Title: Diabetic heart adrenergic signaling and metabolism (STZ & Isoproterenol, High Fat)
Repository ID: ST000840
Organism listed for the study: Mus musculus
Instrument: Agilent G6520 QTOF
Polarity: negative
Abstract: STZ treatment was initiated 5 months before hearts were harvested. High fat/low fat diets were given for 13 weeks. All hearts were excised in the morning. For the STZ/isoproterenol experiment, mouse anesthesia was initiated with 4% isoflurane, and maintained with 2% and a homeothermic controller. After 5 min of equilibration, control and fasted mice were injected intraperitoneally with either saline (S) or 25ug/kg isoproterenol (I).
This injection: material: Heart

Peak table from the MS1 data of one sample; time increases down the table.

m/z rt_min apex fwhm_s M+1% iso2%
447.279 23.35 7.3e2 15 - -
313.911 23.37 8.1e2 11 - -
365.892 23.37 7.0e2 11 - -
316.886 23.39 7.0e2 18 - -
487.284 23.40 1.4e3 44 - -
991.953 23.40 7.0e2 65 - -
440.873 23.42 1.7e3 89 - -
276.930 23.42 8.9e2 10 - -
134.971 23.42 7.9e2 55 - -
176.977 23.42 7.6e2 15 - -
132.929 23.42 7.0e2 13 - -
233.045 23.44 1.1e3 11 - -
276.934 23.44 8.5e2 22 - -
439.877 23.44 7.4e2 45 - -
196.908 23.45 1.5e3 10 - -
488.282 23.45 7.2e2 17 - -
176.897 23.50 1.3e3 13 - -
398.865 23.52 1.7e3 28 - -
372.972 23.52 1.7e3 36 24 -
195.907 23.52 1.2e3 30 - -
380.907 23.52 9.5e2 16 - -
533.815 23.52 9.0e2 30 - -
449.295 23.52 8.7e2 7 - -
264.008 23.54 1.2e3 17 - -
152.939 23.54 7.6e2 50 - -
536.807 23.55 1.1e3 17 - -
594.782 23.55 8.1e2 11 - -
611.943 23.55 7.7e2 9 - -
577.818 23.55 7.1e2 24 - -
607.974 23.57 1.7e3 11 - -
511.987 23.57 1.0e3 16 - -
500.841 23.57 9.8e2 63 40 -
486.988 23.57 8.9e2 9 - -
521.937 23.57 7.6e2 7 - -
875.032 23.59 1.8e3 10 36 -
589.959 23.59 1.3e3 11 28 -
134.048 23.59 1.0e3 14 - -
294.996 23.59 9.7e2 28 - -
719.127 23.59 8.7e2 14 - -
449.286 23.59 8.6e2 6 - -
